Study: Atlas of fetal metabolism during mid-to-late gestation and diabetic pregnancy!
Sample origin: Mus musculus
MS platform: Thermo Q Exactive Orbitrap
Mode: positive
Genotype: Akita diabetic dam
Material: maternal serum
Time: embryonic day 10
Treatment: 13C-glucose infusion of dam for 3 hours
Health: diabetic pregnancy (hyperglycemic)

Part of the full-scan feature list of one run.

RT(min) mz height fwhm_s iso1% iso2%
16.65 530.8276 3.5e5 19 - -
16.65 822.7915 3.5e5 19 12 -
16.65 579.8634 3.3e5 19 - -
16.65 862.8099 3.3e5 19 - -
16.65 614.8092 3.1e5 19 - -
16.65 105.0424 3.1e5 29 - -
16.65 601.8451 2.8e5 16 - -
16.65 698.7912 2.7e5 19 - -
16.65 946.7922 2.7e5 16 - -
16.65 643.8364 2.2e5 16 - -
16.65 211.9511 2.0e5 19 - -
16.65 559.8543 1.8e5 16 - -
16.65 769.8093 1.8e5 16 - -
16.65 636.7916 1.7e5 19 - -
16.65 537.8723 1.6e5 16 - -
16.65 760.7906 1.6e5 19 - -
16.65 926.7830 1.3e5 23 - -
16.65 314.9015 1.2e5 16 - -
16.65 506.8722 1.2e5 16 - -
16.65 70.3157 1.1e5 19 - -
16.65 190.9534 1.1e5 23 - -
16.65 782.7733 1.1e5 19 - -
16.65 720.7723 1.1e5 16 - -
16.65 928.7557 1.1e5 16 - -
16.65 186.9561 1.0e5 23 - -
16.65 317.9149 1.0e5 19 - -
16.65 528.8549 9.6e4 16 - -
16.65 612.8364 9.4e4 20 - -
16.65 696.8175 9.0e4 20 - -
16.65 104.0084 8.7e4 26 - -
16.65 717.3283 8.3e4 13 - -
16.65 79.6469 8.2e4 19 - -
16.65 539.8454 8.1e4 16 - -
16.65 990.7550 8.1e4 23 - -
16.65 580.3649 7.8e4 13 - -
16.65 675.3373 7.6e4 16 70 -
16.65 844.7727 7.5e4 16 - -
16.65 398.8836 7.4e4 16 - -
16.65 581.8360 7.3e4 13 - -
16.65 475.8725 7.0e4 16 - -
16.65 77.2045 7.0e4 16 - -
16.65 706.3378 6.9e4 20 - -
16.65 804.7541 6.6e4 19 - -
16.65 591.3559 6.5e4 16 - -
16.65 658.7710 6.2e4 16 - -
16.65 455.8630 6.1e4 13 - -
16.65 413.8717 6.1e4 16 - -
16.65 209.9719 5.6e4 23 - -
16.65 127.9693 5.5e4 19 - -
16.65 633.3466 5.4e4 13 - -
16.65 88.9782 5.2e4 16 - -
16.65 748.3289 5.1e4 13 - -
16.65 790.3195 5.0e4 13 - -
16.65 602.3464 4.7e4 13 - -
16.65 72.7580 4.3e4 16 - -
16.65 707.8083 4.2e4 20 - -
16.65 166.9744 3.9e4 23 - -
16.65 84.9634 3.6e4 20 - -
16.65 86.5357 3.6e4 13 - -
16.65 74.2286 3.2e4 13 - -
16.65 217.1791 3.1e4 289 - -
16.65 718.8002 2.9e4 20 - -
16.65 82.0267 2.6e4 23 - -
16.71 168.9209 2.8e5 26 - -
16.71 171.1487 2.7e5 219 - -
16.71 234.8769 1.3e5 29 - -
16.71 128.9446 1.3e5 19 - -
16.71 292.9071 1.2e5 32 - -
16.71 766.8046 1.1e5 13 - -
16.71 693.8142 8.2e4 13 - -
16.71 274.7891 7.6e4 20 - -
16.71 296.9344 7.0e4 19 - -
16.71 296.8603 6.6e4 26 - -
16.71 592.8007 6.2e4 26 - -
16.71 318.8394 5.5e4 13 - -
16.71 755.8143 5.5e4 13 - -
16.71 169.9794 4.3e4 16 - -
16.71 106.9421 3.3e4 16 - -
16.71 236.0720 2.9e4 40 - -
16.75 169.0051 1.9e5 22 - -
16.75 900.7661 1.7e5 12 - -
16.75 598.8409 1.6e5 9 - -
16.75 629.8412 1.6e5 16 - -
16.75 128.9725 1.5e5 12 - -
16.75 671.8323 1.3e5 13 - -
16.75 724.8141 1.2e5 13 - -
16.75 838.7655 9.7e4 12 - -
16.75 168.9742 7.0e4 23 - -
16.75 206.9426 6.7e4 36 - -
16.75 168.9136 5.3e4 19 - -
16.75 275.0324 5.1e4 23 - -
16.75 297.0556 4.9e4 16 - -
16.75 158.1536 2.9e4 320 - -
16.75 112.0870 2.9e4 288 - -
16.81 440.8370 3.6e5 19 - -
16.81 586.8192 3.3e5 16 - -
16.81 816.7833 3.0e5 16 - -
16.81 462.8185 2.8e5 16 - -
16.81 670.8011 2.7e5 16 - -
16.81 524.8193 2.3e5 16 - -
16.81 794.8017 1.9e5 16 - -
16.81 754.7830 1.5e5 12 - -
16.81 608.8010 1.5e5 16 - -
16.81 692.7831 1.4e5 16 - -
16.81 984.7474 9.9e4 12 - -
16.81 714.7656 9.8e4 13 - -
16.81 546.8016 8.9e4 13 - -
16.81 630.7846 7.9e4 16 - -
16.81 270.8993 6.1e4 13 - -
16.81 566.8371 5.7e4 13 - -
16.86 664.7933 3.4e5 13 - -
16.86 642.8114 3.2e5 16 - -
16.86 518.8109 2.7e5 16 - -
16.86 144.9731 2.7e5 19 - -
16.86 412.8212 2.5e5 16 - -
16.86 726.7930 2.4e5 13 - -
16.86 748.7747 2.2e5 13 - -
16.86 456.8108 2.1e5 16 - -
16.86 224.9117 1.9e5 19 - -
16.86 478.7927 1.8e5 13 - -
16.86 686.7747 1.8e5 13 - -
16.86 602.7927 1.8e5 13 - -
16.86 832.7570 1.7e5 13 - -
16.86 230.9074 1.1e5 19 - -
16.86 144.9319 1.1e5 22 - -
16.86 810.7748 9.5e4 13 - -
16.86 376.8889 6.3e4 16 - -
16.86 724.7303 5.6e4 13 - -
16.86 144.9155 4.6e4 13 - -
16.86 242.9098 4.0e4 13 - -
16.92 434.8289 3.6e5 16 - -
16.92 144.9073 2.8e5 19 - -
16.92 144.9450 2.8e5 26 - -
16.92 144.8796 2.6e5 13 - -
16.92 680.7671 2.6e5 13 - -
16.92 144.9224 2.3e5 13 - -
16.92 658.7851 2.3e5 16 - -
16.92 144.9211 2.1e5 16 - -
16.92 308.8549 2.1e5 16 - -
16.92 534.7849 1.8e5 16 - -
16.92 352.8443 1.7e5 16 - -
16.92 144.9331 1.6e5 19 - -
16.92 764.7487 1.6e5 13 - -
16.92 742.7667 1.6e5 13 - -
16.92 494.7667 1.4e5 13 - -
16.92 428.7953 1.4e5 16 - -
16.92 472.7849 1.4e5 13 - -
16.92 618.7665 1.3e5 10 - -
16.92 702.7489 1.3e5 13 - -
16.92 144.9512 1.1e5 10 - -
16.92 144.9196 9.0e4 16 - -
16.92 374.8264 8.4e4 13 - -
16.92 184.9464 8.0e4 19 - -
16.92 184.8522 7.7e4 19 - -
16.92 476.8454 6.8e4 13 - -
16.92 498.8274 6.6e4 13 - -
16.92 144.9348 6.5e4 16 - -
16.92 144.9028 5.5e4 19 - -
16.92 78.9481 4.2e4 20 - -
16.92 258.8836 2.6e4 16 - -
16.97 284.8752 3.6e5 16 - -
16.97 388.8023 3.5e5 13 - -
16.97 512.8031 3.4e5 13 - -
16.97 612.7590 3.1e5 16 - -
16.97 80.9542 2.9e5 23 - -
16.97 144.9460 2.7e5 23 - -
16.97 450.8028 2.4e5 13 - -
16.97 160.9224 2.2e5 13 - -
16.97 246.8811 2.2e5 20 - -
16.97 696.7409 2.2e5 13 - -
16.97 144.8820 2.1e5 16 - -
16.97 674.7586 2.0e5 13 - -
16.97 430.8186 1.9e5 16 - -
16.97 576.8015 1.8e5 13 - -
16.97 324.8289 1.8e5 16 - -
16.97 160.8938 1.7e5 20 - -
16.97 368.8184 1.7e5 16 - -
16.97 160.8483 1.5e5 23 - -
16.97 780.7226 1.5e5 13 - -
16.97 550.7587 1.4e5 13 - -
16.97 758.7404 1.4e5 13 - -
16.97 488.7591 1.1e5 13 - -
16.97 614.7571 1.1e5 13 - -
16.97 634.7406 1.1e5 13 - -
16.97 796.6967 1.1e5 10 - -
16.97 718.7228 9.9e4 13 - -
16.97 392.8624 8.9e4 13 - -
16.97 112.9798 8.2e4 26 - -
16.97 444.7693 8.2e4 13 - -
16.97 492.8191 7.8e4 16 - -
16.97 124.9435 7.6e4 23 - -
16.97 514.8014 7.3e4 13 - -
16.97 160.8921 6.7e4 23 - -
16.97 676.7579 6.2e4 10 - -
16.97 468.7746 4.6e4 13 - -
16.97 286.8732 4.1e4 13 - -
16.97 526.7138 4.0e4 13 - -
16.97 152.9717 3.9e4 16 - -
16.97 452.8005 3.9e4 13 - -
16.97 136.9459 3.6e4 20 - -
16.97 272.0320 3.3e4 30 - -
16.97 156.9451 3.0e4 23 - -
17.02 528.7770 2.8e5 16 - -
17.02 628.7329 2.7e5 16 - -
17.02 79.9901 2.5e5 26 - -
17.02 446.7926 1.8e5 16 - -
17.02 404.7765 1.7e5 13 - -
17.02 690.7326 1.7e5 13 - -
17.02 712.7146 1.6e5 13 - -
17.02 466.7770 1.6e5 13 - -
17.02 384.7924 1.5e5 16 - -
17.02 222.9011 1.3e5 23 - -
17.02 164.8972 1.2e5 20 - -
17.02 508.7930 1.2e5 16 - -
17.02 340.8027 1.1e5 16 - -
17.02 630.7311 9.9e4 16 - -
17.02 408.8368 9.7e4 16 - -
17.02 774.7152 8.9e4 13 - -
17.02 300.8491 8.1e4 16 - -
17.02 566.7325 7.7e4 16 - -
17.02 812.6704 7.3e4 16 - -
17.02 530.7753 7.0e4 16 - -
17.02 650.7146 7.0e4 13 - -
17.02 504.7324 7.0e4 13 - -
17.02 176.8651 6.3e4 20 - -
17.02 240.8855 5.9e4 23 - -
17.02 78.9636 4.8e4 23 - -
17.02 220.8636 4.7e4 17 - -
17.02 78.9748 4.1e4 20 - -
17.02 286.8347 4.0e4 16 - -
17.02 162.8756 2.6e4 13 - -
17.02 162.9544 2.2e4 13 - -
17.08 522.7690 3.4e5 17 - -
17.08 544.7509 2.3e5 16 - -
17.08 644.7069 2.1e5 17 - -
17.08 160.8951 1.6e5 23 - -
17.08 462.7665 1.6e5 17 - -
17.08 728.6888 1.4e5 13 - -
17.08 424.8106 1.2e5 17 - -
17.08 706.7063 1.0e5 17 - -
17.08 420.7502 9.1e4 20 - -
17.08 646.7051 9.1e4 17 - -
17.08 482.7508 8.9e4 13 - -
17.08 790.6884 8.3e4 13 - -
17.08 356.7765 7.4e4 20 - -
17.08 546.7493 6.9e4 17 - -
17.08 806.6622 6.8e4 14 - -
17.08 828.6450 6.7e4 10 - -
17.08 730.6866 5.7e4 13 - -
17.08 302.8086 4.9e4 17 - -
17.08 708.7051 4.7e4 17 - -
17.08 626.7243 4.5e4 14 - -
17.08 666.6891 4.3e4 24 - -
17.08 218.8910 4.2e4 20 - -
17.08 928.6004 4.0e4 14 - -
17.08 364.8083 3.7e4 13 - -
17.08 484.7490 3.5e4 13 - -
17.08 81.9882 2.8e4 20 - -
17.08 808.6597 2.8e4 14 - -
17.08 264.8531 2.8e4 14 - -
17.08 520.7064 2.6e4 20 - -
17.08 160.9127 2.5e4 17 - -
17.13 622.7248 3.1e5 20 8 49
17.13 398.7686 2.7e5 20 - -
17.13 180.8710 2.4e5 24 - -
17.13 354.7786 2.2e5 17 - -
17.13 660.6805 1.2e5 17 13 56
17.13 560.7247 1.2e5 17 - -
17.13 524.7672 1.2e5 17 - -
17.13 240.8730 9.9e4 24 - -
17.13 744.6620 9.4e4 17 - -
17.13 400.7667 8.7e4 20 - -
17.13 94.9397 7.1e4 17 - -
17.13 722.6801 6.9e4 17 - -
17.13 760.6367 6.2e4 17 - -
17.13 746.6607 5.7e4 14 - -
17.13 562.7231 5.1e4 17 - -
17.13 582.7061 4.9e4 14 - -
17.13 498.7245 4.4e4 17 - -
17.13 844.6178 4.3e4 17 - -
17.13 822.6369 4.2e4 17 - -
17.13 98.9261 3.9e4 24 - -
17.13 436.7241 3.4e4 13 - -
17.13 178.8984 3.1e4 20 - -
17.13 598.6802 2.7e4 17 - -
17.13 846.6151 2.5e4 13 - -
17.13 318.7825 2.2e4 17 - -
17.19 438.7868 3.4e5 20 - -
17.19 340.8287 2.6e5 24 - -
17.19 476.7426 2.2e5 24 - -
17.19 234.8392 2.2e5 20 - -
17.19 538.7429 1.9e5 24 - -
17.19 316.7844 1.8e5 20 - -
17.19 638.6985 1.6e5 27 - -
17.19 176.9373 1.3e5 24 - -
17.19 440.7847 1.2e5 20 - -
17.19 414.7426 9.5e4 24 - -
17.19 478.7406 9.3e4 24 - -
17.19 176.8680 9.1e4 20 - -
17.19 540.7409 8.3e4 20 - -
17.19 640.6969 7.5e4 24 - -
17.19 176.8145 7.1e4 24 - -
17.19 370.7526 6.7e4 24 - -
17.19 280.8268 5.7e4 20 - -
17.19 576.6984 4.6e4 24 - -
17.19 416.7406 4.3e4 20 - -
17.19 762.6353 3.5e4 17 - -
17.19 372.7509 3.1e4 17 - -
17.19 682.6618 3.0e4 17 - -
17.19 178.9363 2.9e4 17 - -
17.19 178.8464 2.9e4 14 - -
17.19 642.6969 2.8e4 20 - -
17.19 176.8611 2.6e4 17 - -
17.19 176.8567 2.6e4 17 - -
17.19 236.8372 2.4e4 17 - -
17.19 578.6966 2.3e4 20 - -
17.19 824.6345 2.3e4 17 - -
17.19 274.8574 2.1e4 13 - -
17.19 178.8110 1.8e4 14 - -
17.19 138.9012 1.5e4 17 - -
17.19 542.7403 1.5e4 17 - -
17.25 176.8481 1.3e5 20 - -
17.25 243.9798 8.8e4 41 - -
17.25 94.9543 7.6e4 27 - -
17.25 137.9799 6.5e4 59 - -
17.25 676.6539 4.9e4 27 - -
17.25 738.6539 4.6e4 24 - -
17.25 172.9190 4.2e4 38 - -
17.25 234.8647 4.1e4 42 - -
17.25 143.9264 4.0e4 24 - -
17.25 89.0689 3.7e4 31 - -
17.25 860.5912 2.8e4 20 - -
17.25 380.7824 2.8e4 17 - -
17.25 176.9032 2.7e4 27 - -
17.25 254.8642 2.5e4 38 - -
17.25 862.5899 2.0e4 20 - -
17.25 198.8980 1.9e4 17 - -
17.25 742.6545 1.9e4 20 - -
17.25 194.8764 1.9e4 42 - -
17.25 199.8927 1.9e4 17 - -
17.25 514.6986 1.8e4 14 - -
17.25 216.9086 1.6e4 31 - -
17.25 336.8093 1.5e4 32 - -
17.25 480.7388 1.4e4 17 - -
17.25 882.5704 1.0e4 17 - -
17.30 198.9223 6.1e4 41 - -
17.30 176.8110 5.9e4 27 - -
17.30 152.9198 5.7e4 45 - -
17.30 277.0939 5.0e4 51 14 13
17.30 678.6525 3.0e4 24 - -
17.30 740.6526 2.9e4 24 - -
17.30 776.6095 2.3e4 21 - -
17.30 778.6088 1.9e4 17 - -
17.30 154.9175 1.5e4 38 - -
17.30 878.5651 1.4e4 17 - -
17.30 236.8630 1.4e4 35 - -
17.30 699.6667 1.0e4 17 - -
17.36 288.0058 1.0e5 38 - -
17.36 94.9047 4.4e4 37 - -
17.36 838.6100 2.3e4 21 - -
17.36 876.5659 1.8e4 21 - -
17.36 157.9792 1.3e4 28 - -
17.36 139.9776 1.3e4 39 - -
17.36 245.9780 1.3e4 24 - -
17.36 180.9854 8.9e3 17 - -
17.42 153.9574 1.0e4 36 - -
17.47 125.0960 5.6e3 249 - -
17.47 113.0962 5.5e3 321 - -
17.47 164.1359 5.4e3 318 - -
17.54 372.7766 1.1e4 25 - -
17.60 292.8293 6.1e3 15 - -
17.60 117.1387 4.9e3 90 - -
17.65 356.8025 1.9e4 18 - -
17.65 422.7741 1.2e4 18 - -
17.65 320.8357 1.1e4 18 - -
17.65 388.8025 7.1e3 14 - -
17.65 218.1021 4.8e3 22 - -
17.72 274.8574 2.6e4 18 - -
17.72 238.8902 1.5e4 22 - -
17.72 406.8002 1.2e4 21 - -
17.72 196.8776 1.1e4 22 - -
17.72 186.9178 7.9e3 36 - -
17.72 118.0725 6.0e3 175 - -
17.77 218.8910 5.2e4 21 14 26
17.77 266.8648 4.5e4 25 - -
17.77 258.8836 2.7e4 25 - -
17.77 212.1306 2.4e4 18 - -
17.77 156.9451 2.1e4 43 - -
17.77 328.8647 2.0e4 25 - -
17.77 222.9162 1.5e4 32 - -
17.77 350.8468 1.1e4 21 - -
17.77 234.9222 1.1e4 43 - -
17.77 112.9799 8.6e3 22 - -
17.77 260.8815 8.4e3 18 - -
17.77 394.8445 8.3e3 33 - -
17.77 200.9348 8.0e3 29 - -
17.77 208.9381 7.5e3 15 - -
17.77 290.8833 7.3e3 29 - -
17.77 412.8467 7.1e3 18 - -
17.77 300.8404 7.0e3 14 - -
